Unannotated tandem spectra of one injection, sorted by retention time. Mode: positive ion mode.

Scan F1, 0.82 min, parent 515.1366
mass_to_charge: [130.0666, 162.0574, 163.0602, 190.0518, 194.1692, 208.0645, 252.0751, 252.0971, 263.1133, 296.1617, 347.1006, 398.1429, 407.3357, 452.1206, 515.1360]
i: [4, 28, 4, 10, 3, 10, 5, 3, 6, 4, 10, 3, 3, 3, 100]

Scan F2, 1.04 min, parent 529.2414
mass_to_charge: [118.0652, 132.0815, 144.0810, 146.0602, 159.0919, 188.0708, 189.0742, 205.0974, 206.1010]
i: [2, 2, 3, 18, 3, 100, 16, 30, 3]

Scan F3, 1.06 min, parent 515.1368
mass_to_charge: [81.0343, 109.0295, 127.0403, 132.0461, 140.0701, 146.0601, 159.0934, 162.0552, 188.0708, 189.0770, 190.0527, 192.0776, 194.0931, 205.0975, 208.0624, 237.0881, 252.0997, 258.1508, 263.1116, 269.1476, 318.0604, 334.0965, 497.1338, 515.1360]
i: [1, 2, 2, 2, 4, 14, 3, 15, 69, 3, 3, 4, 3, 23, 3, 2, 5, 3, 12, 6, 5, 2, 3, 100]

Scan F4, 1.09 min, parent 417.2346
mass_to_charge: [84.0817, 86.0974, 110.0722, 124.0408, 129.1035, 134.0829, 140.0696, 147.0783, 157.0973, 158.1025, 169.0632, 169.1360, 170.0945, 172.1093, 185.0922, 186.0895, 186.0984, 197.1316, 209.1403, 215.1410, 233.1536, 256.0814, 284.1598, 285.1672, 297.1420, 298.1524, 299.1058, 302.2208]
i: [4, 19, 6, 18, 5, 31, 4, 4, 97, 4, 4, 25, 4, 7, 100, 4, 4, 13, 4, 8, 17, 22, 39, 6, 40, 5, 7, 10]

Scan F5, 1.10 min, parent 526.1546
mass_to_charge: [79.1060, 86.9518, 140.0699, 188.0219, 188.0721, 259.2078, 271.2466, 304.9636, 347.1011, 526.1537]
i: [2, 2, 7, 2, 4, 2, 2, 2, 2, 100]

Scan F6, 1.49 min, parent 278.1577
mass_to_charge: [78.0375, 86.0966, 87.0442, 88.0218, 102.0373, 120.0478, 120.0808, 131.0637, 132.0455, 133.0478, 146.0602, 147.0637, 149.0239, 149.0745, 150.0784, 159.0585, 164.0814, 184.0972, 190.0864, 191.0898, 218.0815, 219.0848, 220.0870, 243.1164, 261.1266, 262.1301, 278.1576]
i: [9, 4, 4, 3, 26, 3, 2, 20, 18, 3, 16, 4, 2, 96, 4, 3, 2, 2, 35, 13, 100, 44, 5, 3, 30, 3, 30]

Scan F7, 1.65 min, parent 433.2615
mass_to_charge: [86.0966, 87.1002, 97.0288, 104.0529, 112.0881, 115.0873, 120.0823, 130.0864, 134.0826, 140.0691, 147.1147, 156.1134, 157.0990, 172.0313, 172.1106, 172.1206, 189.1354, 201.1252, 217.1371, 218.1420, 245.1347, 253.1685, 285.1920, 286.1972, 302.2233, 398.2292, 416.2422, 433.2591]
i: [19, 2, 2, 19, 4, 2, 6, 18, 2, 2, 5, 13, 2, 1, 20, 15, 3, 1, 42, 2, 5, 2, 11, 1, 2, 4, 7, 100]

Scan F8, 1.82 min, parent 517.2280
mass_to_charge: [86.0974, 104.0537, 127.0398, 129.1035, 132.1481, 140.0684, 146.0616, 150.0552, 162.0571, 163.0593, 168.0679, 171.1604, 177.0575, 190.0513, 193.0340, 194.0450, 203.1051, 203.1229, 213.1300, 221.7550, 233.0596, 239.9396, 258.1490, 273.1238, 300.1591, 501.1569, 509.2372, 517.2260]
i: [10, 3, 3, 3, 2, 13, 4, 85, 11, 2, 8, 2, 9, 2, 3, 18, 2, 4, 2, 2, 4, 2, 2, 5, 4, 3, 2, 100]

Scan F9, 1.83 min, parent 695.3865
mass_to_charge: [109.0292, 162.0551, 163.0598, 190.0526, 208.0627, 385.2259, 388.2028, 399.2410, 444.2668, 485.2505, 486.2599, 498.3055, 499.3092, 583.3140, 635.3755, 636.3768, 695.3859]
i: [1, 5, 1, 3, 1, 1, 2, 1, 1, 3, 1, 16, 5, 1, 3, 1, 100]

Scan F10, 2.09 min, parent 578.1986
mass_to_charge: [85.0291, 86.0974, 112.0771, 130.0657, 136.0769, 140.0720, 141.1037, 145.0777, 147.0457, 150.0573, 157.0762, 158.0817, 162.0573, 169.0995, 177.0549, 203.0814, 204.0849, 214.0718, 302.1737, 325.1175, 342.1443, 343.1526, 578.1912]
i: [3, 5, 5, 4, 5, 13, 5, 5, 6, 5, 33, 3, 7, 5, 9, 100, 15, 3, 2, 9, 22, 6, 12]

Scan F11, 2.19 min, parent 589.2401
mass_to_charge: [86.0972, 109.0297, 127.0406, 146.0620, 162.0550, 163.0607, 177.0551, 179.0708, 190.0500, 208.0604, 589.2397]
i: [2, 5, 4, 4, 100, 13, 3, 8, 24, 12, 56]

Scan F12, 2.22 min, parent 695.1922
mass_to_charge: [109.0298, 127.0404, 146.0621, 162.0573, 163.0589, 164.0354, 177.0562, 181.0513, 190.0499, 191.0560, 207.0681, 208.0606, 209.0675, 316.0869, 334.0983, 352.1092]
i: [9, 6, 5, 100, 8, 2, 2, 2, 36, 6, 8, 33, 7, 2, 8, 6]

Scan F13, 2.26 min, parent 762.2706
mass_to_charge: [76.0224, 145.0284, 149.0762, 162.0223, 167.0725, 173.0599, 177.0546, 178.0583, 179.0512, 205.0892, 206.0925, 217.0884, 233.0628, 248.0956, 261.1265, 265.1115, 308.0907, 325.1208, 326.1298, 437.1814, 503.1723]
i: [5, 11, 5, 8, 5, 9, 100, 13, 12, 17, 7, 4, 6, 11, 11, 4, 9, 19, 2, 5, 6]

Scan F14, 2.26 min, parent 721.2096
mass_to_charge: [81.0344, 109.0285, 127.0390, 146.0601, 162.0550, 163.0585, 190.0498, 191.0530, 208.0605, 209.0639, 262.0709, 270.0757, 298.0710, 316.0816, 334.0918, 352.1031, 370.1152]
i: [2, 9, 5, 3, 100, 10, 37, 5, 27, 3, 2, 5, 2, 6, 9, 6, 3]

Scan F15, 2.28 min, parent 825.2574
mass_to_charge: [109.0284, 127.0391, 162.0550, 163.0585, 190.0498, 191.0530, 208.0606, 209.0642, 262.0712, 270.0757, 298.0709, 316.0812, 317.0907, 334.0917, 352.1031]
i: [10, 6, 100, 10, 42, 4, 23, 2, 3, 7, 4, 12, 2, 7, 6]

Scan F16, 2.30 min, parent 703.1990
mass_to_charge: [81.0337, 109.0285, 127.0390, 146.0604, 162.0551, 163.0585, 190.0499, 191.0533, 208.0605, 209.0639, 262.0709, 270.0757, 298.0700, 316.0813, 334.0920, 352.1030]
i: [2, 9, 5, 3, 100, 10, 35, 4, 22, 2, 3, 6, 3, 7, 6, 3]

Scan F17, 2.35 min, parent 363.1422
mass_to_charge: [84.0450, 84.0813, 85.0290, 86.0965, 104.0536, 110.0723, 120.0822, 147.0453, 149.0253, 164.0762, 171.1517, 173.1301, 177.0563, 185.0450, 199.1465, 203.0526, 204.0597, 244.0950, 265.1635, 363.1416]
i: [1, 1, 1, 4, 1, 1, 2, 1, 2, 2, 3, 1, 1, 2, 2, 21, 2, 4, 1, 100]

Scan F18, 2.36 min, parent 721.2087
mass_to_charge: [81.0337, 109.0285, 127.0390, 146.0602, 162.0550, 163.0584, 190.0498, 191.0532, 208.0605, 209.0643, 262.0714, 270.0759, 298.0697, 316.0814, 334.0923, 352.1024, 478.1448]
i: [3, 10, 6, 4, 100, 10, 40, 5, 26, 4, 3, 6, 2, 8, 8, 4, 2]

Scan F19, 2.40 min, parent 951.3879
mass_to_charge: [91.0551, 109.0297, 119.0493, 147.0441, 148.0475, 162.0550, 163.0607, 190.0499, 203.1181, 204.1021, 205.1056, 208.0611, 218.1178, 221.1316, 270.0805, 274.1961, 275.1794, 292.2017, 293.2092, 438.2397, 643.2939, 789.3363, 790.3420, 951.3909]
i: [3, 3, 8, 100, 9, 41, 3, 12, 7, 54, 5, 4, 5, 4, 2, 5, 6, 15, 3, 9, 5, 21, 10, 8]

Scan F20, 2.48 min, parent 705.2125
mass_to_charge: [81.0343, 109.0284, 127.0391, 146.0600, 147.0441, 147.0651, 148.0477, 162.0549, 163.0587, 174.0550, 175.0584, 190.0498, 191.0561, 192.0655, 204.1021, 205.1083, 208.0605, 209.0664, 246.0802, 274.1916, 292.2068, 300.0909, 316.0879, 318.0978, 334.0912, 352.1027, 370.1208, 559.2784]
i: [5, 21, 13, 100, 71, 10, 7, 99, 8, 47, 7, 39, 5, 32, 28, 4, 30, 4, 5, 6, 5, 5, 4, 6, 12, 11, 4, 7]

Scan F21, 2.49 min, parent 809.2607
mass_to_charge: [81.0344, 109.0297, 127.0389, 146.0600, 147.0448, 147.0637, 162.0549, 163.0585, 174.0550, 175.0608, 177.0573, 190.0498, 191.0560, 192.0655, 204.1026, 207.0685, 208.0604, 246.0793, 254.0809, 270.0802, 292.2064, 300.0871, 316.0811, 318.0971, 334.0975, 352.1083, 438.2376, 460.2184]
i: [7, 20, 16, 100, 7, 9, 80, 8, 51, 4, 4, 41, 5, 30, 7, 4, 19, 4, 9, 6, 4, 10, 13, 9, 6, 6, 14, 9]

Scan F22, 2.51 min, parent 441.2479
mass_to_charge: [119.0492, 120.0524, 147.0441, 148.0474, 149.0496, 150.0526, 203.1177, 204.1022, 204.1212, 205.1055, 206.1080, 207.1104, 219.1212, 221.1285, 222.1318, 223.1340, 274.1908, 275.1743, 275.1956, 276.1745, 277.1805, 292.2015, 293.2046, 294.2073, 295.2100, 323.1932, 423.2175, 441.2482]
i: [9, 6, 92, 86, 40, 5, 6, 75, 10, 100, 70, 10, 7, 9, 12, 7, 5, 7, 6, 18, 22, 26, 61, 71, 13, 5, 10, 36]

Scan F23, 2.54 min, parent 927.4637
mass_to_charge: [460.2205, 461.2236, 462.2265, 490.2309, 491.2340, 492.2372]
i: [100, 30, 3, 88, 28, 3]

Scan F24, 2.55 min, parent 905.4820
mass_to_charge: [119.0492, 145.0282, 147.0440, 148.0491, 162.0551, 177.0547, 203.1177, 204.1019, 205.1053, 218.1211, 221.1289, 233.1286, 234.1124, 251.1397, 274.1909, 275.1794, 292.2014, 293.2045, 304.2014, 305.1906, 322.2123, 323.2160, 421.2134, 438.2386, 439.2419, 451.2225, 468.2492, 469.2519]
i: [4, 6, 61, 6, 4, 40, 8, 83, 12, 6, 14, 5, 32, 4, 13, 21, 79, 15, 4, 6, 29, 6, 4, 100, 32, 4, 97, 30]

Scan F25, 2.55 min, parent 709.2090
mass_to_charge: [81.0344, 97.0294, 109.0284, 127.0391, 146.0599, 162.0550, 163.0586, 177.0546, 178.0498, 190.0498, 191.0533, 208.0604, 209.0639, 270.0796, 316.0809, 334.0916, 352.1022]
i: [2, 2, 9, 8, 3, 100, 11, 3, 6, 40, 4, 39, 5, 2, 4, 9, 6]

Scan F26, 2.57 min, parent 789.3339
mass_to_charge: [91.0542, 109.0285, 119.0491, 147.0441, 148.0473, 162.0550, 163.0587, 190.0498, 203.1178, 204.1020, 205.1053, 208.0605, 218.1177, 221.1286, 274.1909, 275.1728, 292.2014, 293.2048, 438.2386, 439.2416, 643.2975, 789.3344]
i: [3, 2, 7, 100, 9, 29, 2, 8, 6, 41, 5, 3, 4, 3, 6, 4, 13, 2, 8, 3, 4, 25]

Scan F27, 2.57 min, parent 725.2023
mass_to_charge: [97.0282, 109.0285, 127.0390, 162.0550, 163.0585, 166.0497, 190.0498, 191.0533, 194.0448, 208.0605, 209.0637, 270.0758, 316.0810, 334.0917, 352.1028]
i: [2, 7, 5, 100, 9, 2, 40, 5, 8, 38, 4, 2, 4, 8, 6]

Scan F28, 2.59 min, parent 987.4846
mass_to_charge: [162.0549, 344.1939, 490.2311, 491.2343, 492.2280, 520.2418, 521.2446, 522.2476]
i: [4, 3, 100, 31, 2, 87, 27, 3]

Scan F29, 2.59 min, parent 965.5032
mass_to_charge: [109.0299, 145.0284, 146.0614, 147.0460, 162.0551, 163.0607, 172.1462, 177.0547, 178.0610, 190.0512, 204.1022, 208.0632, 233.1326, 234.1125, 235.1190, 251.1427, 292.2020, 304.2070, 305.1901, 322.2124, 323.2206, 334.0991, 468.2490, 469.2527, 498.2594, 499.2630, 520.2462, 731.1086]
i: [5, 19, 7, 22, 32, 3, 3, 100, 10, 7, 24, 5, 11, 89, 10, 12, 26, 15, 21, 92, 15, 3, 99, 37, 84, 25, 4, 3]

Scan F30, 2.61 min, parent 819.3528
mass_to_charge: [109.0297, 119.0501, 127.0402, 145.0283, 146.0611, 147.0441, 148.0494, 162.0550, 163.0610, 177.0546, 178.0596, 190.0527, 204.1016, 207.0670, 208.0640, 221.1319, 233.1315, 234.1125, 235.1189, 251.1415, 292.2056, 305.1879, 322.2133, 468.2493, 520.2403, 521.2526, 643.3114, 819.3461]
i: [11, 6, 4, 22, 7, 100, 10, 97, 7, 69, 4, 28, 33, 6, 9, 4, 7, 54, 8, 4, 10, 5, 19, 30, 24, 8, 10, 39]

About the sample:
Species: Zea mays
Instrument: Q-Exactive
Preparation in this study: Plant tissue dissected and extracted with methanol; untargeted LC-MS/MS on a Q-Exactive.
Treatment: untreated control
Extract: methanol
Material: corn plant tissue
Title: Corn-Bacillus Interaction V
Repository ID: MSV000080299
